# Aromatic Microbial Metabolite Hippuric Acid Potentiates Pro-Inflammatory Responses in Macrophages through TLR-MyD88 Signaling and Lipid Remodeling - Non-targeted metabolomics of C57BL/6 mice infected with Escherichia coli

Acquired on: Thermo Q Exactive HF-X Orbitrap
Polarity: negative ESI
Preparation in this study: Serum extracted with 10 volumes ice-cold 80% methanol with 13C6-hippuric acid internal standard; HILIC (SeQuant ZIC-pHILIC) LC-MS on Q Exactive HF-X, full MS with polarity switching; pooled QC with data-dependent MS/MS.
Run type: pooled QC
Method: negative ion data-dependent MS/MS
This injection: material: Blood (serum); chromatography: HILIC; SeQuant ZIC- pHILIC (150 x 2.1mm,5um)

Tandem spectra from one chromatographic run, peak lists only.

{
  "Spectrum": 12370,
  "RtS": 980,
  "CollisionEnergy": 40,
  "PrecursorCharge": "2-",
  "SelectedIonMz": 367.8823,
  "data": [[188.939, 100], [294.904, 63], [400.869, 54], [334.897, 20], [347.886, 19], [56.996, 7], [206.950, 7], [228.933, 7], [227.789, 6], [312.916, 5]]
}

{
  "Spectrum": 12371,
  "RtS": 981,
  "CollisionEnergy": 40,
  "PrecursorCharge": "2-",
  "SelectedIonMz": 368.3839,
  "data": [[188.939, 100], [294.904, 54], [400.868, 47], [334.897, 22], [347.886, 15], [56.996, 10], [206.950, 8], [228.932, 8], [312.914, 6], [506.833, 5]]
}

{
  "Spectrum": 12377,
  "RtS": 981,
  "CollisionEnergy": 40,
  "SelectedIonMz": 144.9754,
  "data": [[82.379, 100], [94.378, 93], [54.036, 83]]
}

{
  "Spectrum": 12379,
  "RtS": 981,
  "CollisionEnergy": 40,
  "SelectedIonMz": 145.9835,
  "data": [[80.012, 100], [111.858, 99], [73.679, 94], [58.663, 92], [58.413, 88], [98.630, 83]]
}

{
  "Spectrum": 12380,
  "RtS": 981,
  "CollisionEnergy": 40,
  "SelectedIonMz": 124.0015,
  "data": [[56.996, 100], [77.090, 82], [73.062, 76]]
}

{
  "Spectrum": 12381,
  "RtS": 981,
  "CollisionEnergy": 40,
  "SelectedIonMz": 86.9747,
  "data": [[78.959, 100]]
}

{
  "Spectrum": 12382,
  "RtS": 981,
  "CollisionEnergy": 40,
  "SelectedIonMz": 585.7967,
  "data": [[585.790, 100], [304.273, 55], [295.195, 52], [76.980, 48], [199.932, 46]]
}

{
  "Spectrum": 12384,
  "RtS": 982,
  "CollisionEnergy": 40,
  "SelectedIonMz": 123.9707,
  "data": [[56.996, 100], [78.959, 67], [60.988, 59], [93.953, 41]]
}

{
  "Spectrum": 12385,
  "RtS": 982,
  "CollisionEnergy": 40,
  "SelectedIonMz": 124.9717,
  "data": [[56.996, 100], [77.071, 51], [76.200, 48]]
}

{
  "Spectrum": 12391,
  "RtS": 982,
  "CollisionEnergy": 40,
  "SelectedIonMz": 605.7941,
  "data": [[339.069, 100], [231.453, 86], [85.535, 75], [239.310, 72], [301.332, 70], [71.354, 64], [57.883, 61]]
}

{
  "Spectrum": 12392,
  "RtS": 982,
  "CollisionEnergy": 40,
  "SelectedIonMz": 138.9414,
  "data": [[115.921, 100], [109.025, 56], [56.996, 46], [120.137, 35], [75.894, 33]]
}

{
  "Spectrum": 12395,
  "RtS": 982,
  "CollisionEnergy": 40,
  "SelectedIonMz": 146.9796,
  "data": [[61.988, 100], [142.665, 88], [51.838, 86], [80.485, 85], [56.341, 82], [93.230, 81], [60.781, 78]]
}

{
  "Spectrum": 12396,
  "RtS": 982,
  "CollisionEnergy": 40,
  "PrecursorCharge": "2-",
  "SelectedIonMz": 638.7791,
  "data": [[638.778, 100], [304.255, 12], [303.369, 6], [392.982, 6], [93.732, 6], [118.077, 6], [99.722, 6]]
}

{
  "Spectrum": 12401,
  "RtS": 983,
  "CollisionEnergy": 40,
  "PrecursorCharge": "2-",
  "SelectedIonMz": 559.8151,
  "data": [[400.868, 100], [188.939, 83], [559.815, 66], [294.904, 59], [506.832, 18], [612.796, 12], [304.244, 5], [226.167, 5], [206.950, 5], [312.915, 5]]
}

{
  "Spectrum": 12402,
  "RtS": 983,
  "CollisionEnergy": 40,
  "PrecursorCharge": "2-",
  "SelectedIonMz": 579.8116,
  "data": [[559.816, 100], [400.869, 79], [294.904, 43], [188.939, 42], [579.813, 39], [506.833, 24], [612.799, 18], [304.263, 7], [400.928, 5], [312.915, 5]]
}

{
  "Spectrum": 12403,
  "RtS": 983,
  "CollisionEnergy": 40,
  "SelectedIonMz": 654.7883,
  "data": [[188.940, 100], [304.268, 78], [226.260, 65], [400.868, 62], [294.903, 59], [226.286, 53], [58.976, 24], [118.094, 24]]
}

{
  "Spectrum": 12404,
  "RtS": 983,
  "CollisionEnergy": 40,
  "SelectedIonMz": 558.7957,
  "data": [[558.796, 100], [227.222, 55], [304.265, 33], [224.868, 27], [453.336, 22], [103.933, 20]]
}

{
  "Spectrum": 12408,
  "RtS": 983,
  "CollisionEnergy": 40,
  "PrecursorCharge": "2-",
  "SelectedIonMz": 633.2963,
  "data": [[612.798, 100], [400.868, 79], [188.940, 42], [294.904, 38], [506.834, 28], [613.303, 27], [401.871, 9], [559.821, 8], [718.762, 7], [633.299, 6]]
}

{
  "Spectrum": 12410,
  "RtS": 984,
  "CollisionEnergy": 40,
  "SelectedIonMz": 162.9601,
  "data": [[56.996, 100], [122.968, 99], [162.960, 16], [140.978, 10]]
}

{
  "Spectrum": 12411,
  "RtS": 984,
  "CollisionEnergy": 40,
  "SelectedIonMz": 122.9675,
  "data": [[56.996, 100], [59.985, 27], [107.800, 23], [95.124, 22]]
}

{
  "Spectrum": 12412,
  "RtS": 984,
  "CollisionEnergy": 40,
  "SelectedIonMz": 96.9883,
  "data": [[56.996, 100], [78.967, 8], [91.506, 6], [65.334, 6]]
}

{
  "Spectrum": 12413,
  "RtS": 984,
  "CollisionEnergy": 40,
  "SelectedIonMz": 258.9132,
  "data": [[76.980, 100], [258.913, 93], [78.959, 8]]
}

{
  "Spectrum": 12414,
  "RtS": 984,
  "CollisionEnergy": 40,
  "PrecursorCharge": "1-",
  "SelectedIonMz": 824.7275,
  "data": [[400.868, 100], [294.903, 98], [824.732, 51], [188.939, 48], [506.832, 34], [304.264, 32], [612.793, 11], [161.158, 8]]
}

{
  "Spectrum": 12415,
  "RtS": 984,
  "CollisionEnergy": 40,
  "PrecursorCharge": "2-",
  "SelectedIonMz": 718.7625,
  "data": [[718.763, 100], [400.869, 45], [612.798, 26], [506.833, 23], [294.904, 22], [188.939, 15], [559.815, 7], [824.724, 3], [665.783, 3], [312.913, 2]]
}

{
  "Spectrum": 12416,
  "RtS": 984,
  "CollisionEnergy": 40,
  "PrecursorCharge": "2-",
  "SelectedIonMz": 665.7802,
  "data": [[665.781, 100], [400.869, 42], [188.940, 23], [294.904, 19], [612.799, 15], [506.833, 14], [559.816, 6], [718.764, 5], [824.723, 3], [312.914, 2]]
}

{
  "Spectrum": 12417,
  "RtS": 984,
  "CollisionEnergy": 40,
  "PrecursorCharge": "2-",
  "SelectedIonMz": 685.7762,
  "data": [[665.781, 100], [400.868, 57], [685.777, 56], [612.799, 34], [188.939, 30], [506.834, 26], [294.904, 25], [559.817, 21], [718.760, 9], [304.253, 5]]
}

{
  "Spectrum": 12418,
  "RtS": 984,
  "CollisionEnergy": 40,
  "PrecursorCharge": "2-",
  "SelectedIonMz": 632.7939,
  "data": [[612.798, 100], [400.869, 71], [294.904, 42], [188.940, 37], [506.832, 26], [632.792, 16], [718.764, 7], [559.817, 6], [227.012, 3], [612.912, 3]]
}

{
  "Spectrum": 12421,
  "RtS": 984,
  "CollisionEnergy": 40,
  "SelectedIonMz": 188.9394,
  "data": [[188.939, 100], [56.996, 69], [59.985, 16], [82.975, 7], [114.965, 3], [162.960, 2]]
}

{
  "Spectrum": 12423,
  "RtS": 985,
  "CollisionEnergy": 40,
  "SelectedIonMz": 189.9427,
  "data": [[189.943, 100], [56.996, 76], [59.985, 8], [60.988, 8], [163.964, 2], [162.961, 2], [114.964, 2], [83.978, 2]]
}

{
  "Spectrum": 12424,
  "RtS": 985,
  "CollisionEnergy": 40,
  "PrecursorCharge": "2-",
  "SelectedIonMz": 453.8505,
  "data": [[400.868, 100], [188.940, 94], [294.904, 72], [453.851, 69], [506.834, 27], [312.915, 8], [206.951, 7], [622.529, 4], [471.841, 4], [225.538, 4]]
}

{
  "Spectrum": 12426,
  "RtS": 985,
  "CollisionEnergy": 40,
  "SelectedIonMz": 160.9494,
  "data": [[60.993, 100], [72.970, 56], [116.960, 14], [120.972, 5], [85.029, 3], [59.014, 3], [73.029, 2]]
}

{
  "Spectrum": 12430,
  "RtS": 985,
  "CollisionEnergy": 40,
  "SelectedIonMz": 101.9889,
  "data": [[61.988, 100], [56.995, 59], [61.996, 32]]
}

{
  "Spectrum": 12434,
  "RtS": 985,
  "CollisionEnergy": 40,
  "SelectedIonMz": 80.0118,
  "data": [[65.915, 100], [56.213, 99], [55.638, 94]]
}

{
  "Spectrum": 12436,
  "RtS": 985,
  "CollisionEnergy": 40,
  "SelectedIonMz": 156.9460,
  "data": [[78.959, 100], [156.946, 82]]
}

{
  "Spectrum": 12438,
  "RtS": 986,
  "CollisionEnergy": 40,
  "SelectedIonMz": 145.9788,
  "data": [[59.034, 100], [78.089, 99], [81.697, 99]]
}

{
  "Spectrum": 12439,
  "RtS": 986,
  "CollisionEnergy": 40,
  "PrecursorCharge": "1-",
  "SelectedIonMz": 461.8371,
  "data": [[188.939, 100], [304.244, 38], [226.016, 37], [294.903, 37], [400.870, 26], [416.842, 21], [449.356, 14], [240.112, 11]]
}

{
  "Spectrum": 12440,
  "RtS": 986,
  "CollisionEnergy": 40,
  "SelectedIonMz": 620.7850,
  "data": [[188.939, 100], [304.243, 59], [294.902, 41], [304.276, 32], [231.841, 24], [52.064, 24]]
}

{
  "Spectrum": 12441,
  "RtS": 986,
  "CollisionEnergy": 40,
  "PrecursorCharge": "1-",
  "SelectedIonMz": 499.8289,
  "data": [[479.832, 100], [188.941, 46], [59.543, 29], [86.693, 29], [340.636, 28], [65.146, 26], [51.811, 26], [181.411, 26], [121.924, 25], [106.627, 25]]
}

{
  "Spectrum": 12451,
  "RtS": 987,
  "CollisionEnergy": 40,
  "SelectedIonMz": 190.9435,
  "data": [[190.944, 100], [56.996, 81], [59.985, 8], [61.989, 8], [188.939, 6], [162.960, 4], [84.991, 4], [59.000, 3], [84.979, 2], [114.965, 2]]
}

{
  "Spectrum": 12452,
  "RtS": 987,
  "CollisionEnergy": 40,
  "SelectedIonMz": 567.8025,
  "data": [[188.940, 100], [400.872, 39], [304.248, 37], [294.905, 33], [160.124, 32], [126.151, 30], [473.058, 28], [125.851, 28], [67.915, 25]]
}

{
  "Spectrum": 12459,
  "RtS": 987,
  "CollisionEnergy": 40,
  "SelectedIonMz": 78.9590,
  "data": [[78.959, 100], [78.919, 1]]
}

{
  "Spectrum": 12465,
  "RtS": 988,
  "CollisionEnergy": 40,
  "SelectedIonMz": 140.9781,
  "data": [[78.260, 100], [69.733, 92]]
}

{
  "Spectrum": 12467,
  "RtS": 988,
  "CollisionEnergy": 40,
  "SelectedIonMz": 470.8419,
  "data": [[470.840, 100], [120.434, 16], [140.472, 15], [285.728, 14], [107.026, 14], [160.646, 14], [139.736, 14], [269.401, 13], [157.687, 13]]
}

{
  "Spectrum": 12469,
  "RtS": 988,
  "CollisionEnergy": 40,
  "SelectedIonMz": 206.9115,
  "data": [[188.939, 100], [56.996, 69], [162.960, 27], [206.912, 20], [122.968, 18], [59.985, 11], [82.975, 2], [137.025, 2]]
}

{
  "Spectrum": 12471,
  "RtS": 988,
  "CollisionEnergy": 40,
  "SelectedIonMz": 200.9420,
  "data": [[138.942, 100], [60.993, 74], [94.993, 53], [56.996, 46], [130.926, 31], [182.932, 31], [156.947, 26], [120.972, 23], [89.926, 18], [90.933, 15]]
}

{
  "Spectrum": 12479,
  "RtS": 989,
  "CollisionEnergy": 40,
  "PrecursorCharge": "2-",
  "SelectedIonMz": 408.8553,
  "data": [[188.939, 100], [400.868, 51], [416.842, 43], [294.904, 42], [310.879, 10], [206.950, 7], [204.914, 6], [312.917, 4], [162.961, 3], [59.985, 3]]
}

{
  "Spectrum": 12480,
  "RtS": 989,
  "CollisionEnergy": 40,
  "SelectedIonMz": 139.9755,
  "data": [[131.071, 100], [58.912, 84], [50.115, 82], [57.135, 79]]
}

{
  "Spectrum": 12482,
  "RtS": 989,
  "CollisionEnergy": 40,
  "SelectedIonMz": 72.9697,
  "data": [[73.029, 100], [72.970, 3]]
}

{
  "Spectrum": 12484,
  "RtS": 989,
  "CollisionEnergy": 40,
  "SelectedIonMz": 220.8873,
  "data": [[220.887, 100], [56.996, 66], [72.970, 24], [59.985, 23], [80.963, 6], [78.959, 6], [137.025, 4], [60.993, 3], [93.034, 3], [206.127, 3]]
}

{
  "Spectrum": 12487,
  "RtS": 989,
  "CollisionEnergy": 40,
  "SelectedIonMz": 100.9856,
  "data": [[56.996, 100], [60.993, 42], [53.045, 18], [82.366, 17]]
}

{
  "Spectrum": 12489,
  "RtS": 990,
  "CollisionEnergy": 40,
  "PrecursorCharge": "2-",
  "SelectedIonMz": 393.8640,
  "data": [[373.867, 100], [393.864, 42], [76.980, 36], [227.718, 23], [304.254, 23], [320.552, 16], [374.372, 15], [483.876, 13], [569.785, 13], [79.614, 12]]
}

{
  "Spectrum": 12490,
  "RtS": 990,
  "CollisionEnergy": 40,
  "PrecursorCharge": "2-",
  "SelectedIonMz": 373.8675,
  "data": [[373.868, 100], [76.980, 44], [188.939, 32], [229.601, 16], [78.959, 15], [588.214, 12], [75.247, 12], [225.013, 12], [143.931, 11], [236.075, 11]]
}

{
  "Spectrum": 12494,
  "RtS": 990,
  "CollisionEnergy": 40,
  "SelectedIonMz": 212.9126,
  "data": [[78.959, 100], [212.913, 22]]
}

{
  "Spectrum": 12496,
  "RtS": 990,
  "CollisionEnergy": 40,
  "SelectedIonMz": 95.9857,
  "data": [[77.970, 100], [59.921, 5]]
}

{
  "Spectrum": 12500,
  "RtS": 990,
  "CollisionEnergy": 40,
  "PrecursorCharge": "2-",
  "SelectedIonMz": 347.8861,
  "data": [[188.940, 100], [294.904, 51], [400.868, 41], [56.996, 13], [206.950, 7], [347.887, 7], [312.915, 6], [227.947, 4], [506.830, 4], [189.944, 3]]
}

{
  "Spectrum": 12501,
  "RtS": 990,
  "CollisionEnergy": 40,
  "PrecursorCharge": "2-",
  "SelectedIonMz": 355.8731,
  "data": [[188.939, 100], [294.904, 31], [400.868, 25], [310.878, 23], [56.996, 16], [204.913, 14], [416.843, 14], [227.031, 5], [206.951, 4], [304.255, 4]]
}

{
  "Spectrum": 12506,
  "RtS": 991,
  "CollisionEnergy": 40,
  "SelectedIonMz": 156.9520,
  "data": [[78.959, 100], [56.995, 3]]
}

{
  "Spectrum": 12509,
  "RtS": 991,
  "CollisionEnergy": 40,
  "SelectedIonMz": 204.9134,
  "data": [[204.913, 100], [56.996, 70], [59.985, 18], [72.970, 7], [82.975, 4], [114.965, 2], [178.934, 2]]
}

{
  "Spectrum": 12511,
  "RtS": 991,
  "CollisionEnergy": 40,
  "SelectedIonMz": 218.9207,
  "data": [[78.959, 100], [76.980, 7]]
}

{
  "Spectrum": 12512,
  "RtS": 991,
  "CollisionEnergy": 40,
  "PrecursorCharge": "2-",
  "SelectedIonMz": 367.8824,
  "data": [[188.939, 100], [294.905, 52], [400.868, 46], [334.896, 21], [347.887, 15], [311.884, 15], [226.542, 13], [206.951, 8], [189.943, 7], [228.931, 7]]
}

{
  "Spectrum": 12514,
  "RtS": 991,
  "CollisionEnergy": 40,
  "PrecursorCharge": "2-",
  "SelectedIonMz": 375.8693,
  "data": [[188.939, 100], [294.904, 45], [400.867, 32], [416.841, 16], [310.878, 12], [347.884, 12], [334.897, 8], [56.996, 8], [284.881, 7], [160.437, 6]]
}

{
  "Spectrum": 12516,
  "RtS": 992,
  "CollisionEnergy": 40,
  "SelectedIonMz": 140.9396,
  "data": [[82.074, 100], [79.937, 85], [99.211, 79], [69.032, 77]]
}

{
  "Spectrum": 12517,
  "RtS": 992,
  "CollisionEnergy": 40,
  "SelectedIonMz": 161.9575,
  "data": [[60.993, 100], [72.970, 99], [61.996, 84], [56.996, 79], [83.001, 65], [61.988, 60], [80.012, 28], [122.968, 22], [161.954, 20]]
}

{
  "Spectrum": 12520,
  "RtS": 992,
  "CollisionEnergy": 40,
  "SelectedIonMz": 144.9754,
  "data": [[58.819, 100], [52.852, 84], [114.909, 80]]
}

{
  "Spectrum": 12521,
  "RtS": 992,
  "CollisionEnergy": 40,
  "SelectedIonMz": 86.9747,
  "data": [[78.959, 100]]
}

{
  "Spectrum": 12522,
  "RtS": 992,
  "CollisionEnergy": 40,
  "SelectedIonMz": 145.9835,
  "data": [[131.117, 100], [53.039, 91], [83.001, 90]]
}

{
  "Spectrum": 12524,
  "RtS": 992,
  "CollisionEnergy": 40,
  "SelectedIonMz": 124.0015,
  "data": [[76.701, 100], [60.566, 100], [117.515, 97], [62.640, 96], [85.813, 94], [78.959, 91], [54.335, 90], [69.508, 84]]
}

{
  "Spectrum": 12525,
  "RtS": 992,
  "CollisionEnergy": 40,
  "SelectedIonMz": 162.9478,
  "data": [[56.996, 100], [122.968, 92], [140.978, 12], [60.993, 3], [96.989, 3]]
}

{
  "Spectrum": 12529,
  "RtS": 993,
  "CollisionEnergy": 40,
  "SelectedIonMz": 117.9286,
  "data": [[117.929, 100], [100.926, 29], [55.282, 3], [61.533, 3], [86.069, 2], [100.592, 2]]
}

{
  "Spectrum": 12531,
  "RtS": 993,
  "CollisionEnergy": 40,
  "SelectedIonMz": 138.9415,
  "data": [[56.996, 100], [72.970, 33], [59.985, 32], [58.249, 29], [51.740, 29], [90.380, 29], [51.308, 28]]
}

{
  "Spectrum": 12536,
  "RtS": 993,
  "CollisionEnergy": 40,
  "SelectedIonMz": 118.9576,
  "data": [[101.924, 100], [102.924, 63], [60.993, 49], [78.959, 25]]
}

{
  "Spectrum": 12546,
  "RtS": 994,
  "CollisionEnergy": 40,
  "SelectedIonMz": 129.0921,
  "data": [[129.092, 100], [61.937, 31]]
}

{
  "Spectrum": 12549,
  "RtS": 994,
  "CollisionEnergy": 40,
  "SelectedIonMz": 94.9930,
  "data": [[76.970, 100], [78.959, 18], [94.992, 11]]
}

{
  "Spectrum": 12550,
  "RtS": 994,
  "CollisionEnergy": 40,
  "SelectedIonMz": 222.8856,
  "data": [[222.886, 100], [56.996, 76], [59.985, 28], [204.914, 23], [72.970, 15], [74.968, 12], [74.994, 6], [156.942, 6], [178.929, 4], [60.993, 3]]
}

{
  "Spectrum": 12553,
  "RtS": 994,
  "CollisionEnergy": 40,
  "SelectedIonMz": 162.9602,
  "data": [[122.968, 100], [56.996, 100], [162.960, 19], [140.978, 14], [60.993, 11], [74.968, 6]]
}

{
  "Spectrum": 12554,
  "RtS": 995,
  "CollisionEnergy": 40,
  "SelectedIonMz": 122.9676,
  "data": [[56.996, 100], [59.985, 57], [109.059, 23], [66.162, 20], [88.310, 20], [103.708, 19], [57.859, 18]]
}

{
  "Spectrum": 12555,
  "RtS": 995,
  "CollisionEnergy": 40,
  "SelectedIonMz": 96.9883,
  "data": [[56.996, 100], [78.959, 87], [78.967, 60], [68.100, 7], [73.907, 6]]
}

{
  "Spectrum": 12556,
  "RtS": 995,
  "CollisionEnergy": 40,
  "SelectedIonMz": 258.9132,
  "data": [[76.980, 100], [258.913, 95], [78.959, 8]]
}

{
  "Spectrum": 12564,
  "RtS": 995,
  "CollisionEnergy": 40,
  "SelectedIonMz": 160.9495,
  "data": [[60.993, 100], [72.970, 55], [116.959, 14]]
}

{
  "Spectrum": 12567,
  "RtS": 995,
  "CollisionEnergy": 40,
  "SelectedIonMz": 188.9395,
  "data": [[188.939, 100], [56.996, 71], [59.985, 14], [82.975, 4], [162.960, 3]]
}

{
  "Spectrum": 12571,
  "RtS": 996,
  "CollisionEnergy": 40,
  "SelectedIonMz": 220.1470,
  "data": [[56.996, 100], [220.147, 74], [72.970, 40], [59.985, 37], [205.124, 21], [82.975, 5], [148.053, 5], [60.993, 4], [78.959, 4], [114.965, 3]]
}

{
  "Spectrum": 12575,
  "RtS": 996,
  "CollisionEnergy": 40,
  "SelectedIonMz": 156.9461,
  "data": [[78.959, 100], [156.946, 84], [60.993, 2], [56.996, 2]]
}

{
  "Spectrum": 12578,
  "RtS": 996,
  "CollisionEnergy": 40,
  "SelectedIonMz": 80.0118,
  "data": [[61.907, 100], [50.140, 94], [50.110, 80]]
}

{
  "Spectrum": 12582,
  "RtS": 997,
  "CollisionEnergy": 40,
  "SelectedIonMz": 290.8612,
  "data": [[76.980, 100], [290.862, 47], [78.959, 12], [188.941, 3], [129.880, 2], [205.881, 2]]
}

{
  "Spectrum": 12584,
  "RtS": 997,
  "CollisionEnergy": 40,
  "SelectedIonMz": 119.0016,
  "data": [[60.993, 100], [102.923, 91], [101.924, 55], [74.968, 33], [71.953, 21]]
}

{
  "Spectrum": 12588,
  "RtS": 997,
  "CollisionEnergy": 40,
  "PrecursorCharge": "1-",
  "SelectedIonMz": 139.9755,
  "data": [[94.549, 100], [85.907, 99], [51.819, 89], [96.356, 89]]
}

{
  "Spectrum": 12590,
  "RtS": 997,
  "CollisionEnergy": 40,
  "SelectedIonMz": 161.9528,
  "data": [[60.993, 100], [72.970, 88], [61.996, 81], [61.988, 72], [56.996, 27], [83.001, 21], [80.012, 10]]
}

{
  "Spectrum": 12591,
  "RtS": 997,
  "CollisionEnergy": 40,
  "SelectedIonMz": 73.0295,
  "data": [[73.029, 100], [59.487, 5]]
}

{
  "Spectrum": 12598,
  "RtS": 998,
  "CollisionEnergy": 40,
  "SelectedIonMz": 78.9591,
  "data": [[78.959, 100], [78.919, 1]]
}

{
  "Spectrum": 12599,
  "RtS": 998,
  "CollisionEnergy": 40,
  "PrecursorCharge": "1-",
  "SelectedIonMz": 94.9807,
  "data": [[77.970, 100], [59.420, 5]]
}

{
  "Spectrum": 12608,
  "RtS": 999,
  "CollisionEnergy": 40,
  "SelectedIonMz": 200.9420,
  "data": [[60.993, 100], [138.942, 93], [156.945, 39], [56.996, 35], [182.931, 21], [156.914, 10], [78.959, 10], [130.926, 9], [89.926, 6], [94.993, 6]]
}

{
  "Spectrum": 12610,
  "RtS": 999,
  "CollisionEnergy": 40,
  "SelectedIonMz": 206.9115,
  "data": [[206.912, 100], [56.996, 82], [188.940, 19], [137.025, 19], [59.985, 18], [93.035, 17], [74.967, 6], [133.861, 3]]
}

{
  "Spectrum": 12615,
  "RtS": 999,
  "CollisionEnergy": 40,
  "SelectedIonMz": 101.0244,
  "data": [[56.996, 100], [60.993, 44], [62.285, 16], [51.715, 15], [61.609, 14]]
}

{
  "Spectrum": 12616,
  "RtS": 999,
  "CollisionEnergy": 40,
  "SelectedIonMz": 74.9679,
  "data": [[59.967, 100], [62.921, 10]]
}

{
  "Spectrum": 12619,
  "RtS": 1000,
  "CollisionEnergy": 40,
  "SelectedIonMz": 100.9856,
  "data": [[56.996, 100], [60.993, 44], [59.290, 6], [67.552, 6]]
}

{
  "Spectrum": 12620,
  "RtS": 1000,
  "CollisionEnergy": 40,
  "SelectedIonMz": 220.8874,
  "data": [[220.887, 100], [56.996, 58], [72.970, 25], [59.985, 22], [82.975, 3], [60.993, 2], [130.939, 1], [114.965, 1]]
}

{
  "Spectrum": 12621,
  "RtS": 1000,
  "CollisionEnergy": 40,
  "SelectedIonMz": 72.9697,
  "data": [[70.916, 100], [62.028, 86]]
}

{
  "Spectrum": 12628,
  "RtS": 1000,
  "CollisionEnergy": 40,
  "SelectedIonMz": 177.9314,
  "data": [[83.001, 100], [67.670, 72], [121.057, 72], [67.308, 70]]
}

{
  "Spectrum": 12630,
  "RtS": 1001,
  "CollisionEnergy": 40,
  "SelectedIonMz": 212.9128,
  "data": [[78.959, 100], [212.913, 20], [94.990, 2]]
}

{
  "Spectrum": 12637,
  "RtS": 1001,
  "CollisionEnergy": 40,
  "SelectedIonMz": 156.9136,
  "data": [[78.959, 100]]
}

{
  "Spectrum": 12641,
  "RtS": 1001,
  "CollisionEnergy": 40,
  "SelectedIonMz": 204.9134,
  "data": [[204.913, 100], [56.996, 73], [59.985, 20], [72.970, 8], [82.975, 3], [178.934, 2], [114.965, 2]]
}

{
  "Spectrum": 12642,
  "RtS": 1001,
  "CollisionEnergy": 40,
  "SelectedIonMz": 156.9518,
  "data": [[78.959, 100], [74.994, 2]]
}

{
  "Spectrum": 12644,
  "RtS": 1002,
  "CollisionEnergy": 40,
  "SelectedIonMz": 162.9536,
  "data": [[60.993, 100], [74.968, 51], [61.988, 32], [56.996, 25], [122.967, 17], [118.957, 11], [62.997, 8], [72.970, 7], [140.979, 4], [145.891, 4]]
}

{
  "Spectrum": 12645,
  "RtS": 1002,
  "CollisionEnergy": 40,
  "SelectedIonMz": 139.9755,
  "data": [[56.394, 100], [62.837, 88], [54.760, 87], [51.627, 86]]
}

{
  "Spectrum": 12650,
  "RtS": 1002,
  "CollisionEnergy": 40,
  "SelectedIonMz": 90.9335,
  "data": [[74.991, 100], [90.933, 27], [59.967, 7], [75.962, 3]]
}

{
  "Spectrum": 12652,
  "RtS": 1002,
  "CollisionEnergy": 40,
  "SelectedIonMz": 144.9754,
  "data": [[53.548, 100], [99.125, 92], [60.561, 91], [54.101, 85], [67.387, 84], [85.398, 83], [55.519, 81]]
}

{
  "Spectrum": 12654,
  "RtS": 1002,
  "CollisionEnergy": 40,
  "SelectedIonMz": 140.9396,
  "data": [[109.943, 100], [74.993, 94], [69.681, 90], [55.520, 88], [53.286, 79], [54.879, 79], [65.272, 75]]
}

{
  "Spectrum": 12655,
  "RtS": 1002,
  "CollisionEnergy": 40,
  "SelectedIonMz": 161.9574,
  "data": [[61.988, 100], [60.993, 98], [72.970, 96], [61.996, 79], [116.959, 13], [83.001, 13], [117.964, 13], [138.123, 9], [124.139, 7], [55.050, 6]]
}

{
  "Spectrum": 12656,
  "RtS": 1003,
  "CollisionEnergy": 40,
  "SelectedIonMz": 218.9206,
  "data": [[78.959, 100], [133.066, 8]]
}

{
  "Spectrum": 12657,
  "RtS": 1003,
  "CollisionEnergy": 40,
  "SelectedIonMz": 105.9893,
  "data": [[59.996, 100], [90.753, 34], [90.632, 33], [74.259, 32], [78.325, 30], [60.464, 30]]
}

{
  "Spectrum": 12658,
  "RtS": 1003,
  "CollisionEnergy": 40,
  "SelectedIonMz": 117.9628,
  "data": [[100.926, 100], [61.988, 9], [65.967, 8]]
}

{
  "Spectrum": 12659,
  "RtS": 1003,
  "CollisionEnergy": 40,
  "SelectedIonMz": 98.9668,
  "data": [[80.104, 100], [52.656, 88]]
}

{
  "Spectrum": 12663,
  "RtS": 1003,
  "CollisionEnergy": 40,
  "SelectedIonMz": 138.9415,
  "data": [[56.996, 100], [59.985, 63], [98.054, 46]]
}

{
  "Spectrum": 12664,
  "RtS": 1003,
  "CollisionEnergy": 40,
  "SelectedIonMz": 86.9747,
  "data": [[78.959, 100]]
}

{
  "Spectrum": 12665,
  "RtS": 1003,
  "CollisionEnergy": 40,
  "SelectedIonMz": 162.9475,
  "data": [[60.993, 100], [74.968, 49], [61.988, 35], [56.996, 12], [118.957, 12], [122.967, 9], [62.997, 8], [72.970, 8]]
}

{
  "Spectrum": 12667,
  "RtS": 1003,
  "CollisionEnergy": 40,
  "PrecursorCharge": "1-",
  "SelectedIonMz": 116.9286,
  "data": [[100.926, 100], [61.988, 13], [112.380, 12], [53.895, 11], [57.525, 10], [75.851, 10]]
}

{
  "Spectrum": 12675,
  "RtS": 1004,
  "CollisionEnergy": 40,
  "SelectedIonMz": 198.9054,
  "data": [[60.993, 100], [154.916, 36], [198.906, 8], [72.970, 7], [172.926, 7], [78.959, 4], [80.963, 3]]
}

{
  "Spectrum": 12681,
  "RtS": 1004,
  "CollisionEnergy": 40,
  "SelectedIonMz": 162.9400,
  "data": [[60.993, 100], [74.968, 54], [61.988, 43], [118.957, 11], [62.997, 9], [56.996, 7], [122.967, 7], [72.970, 6], [145.891, 2], [140.978, 2]]
}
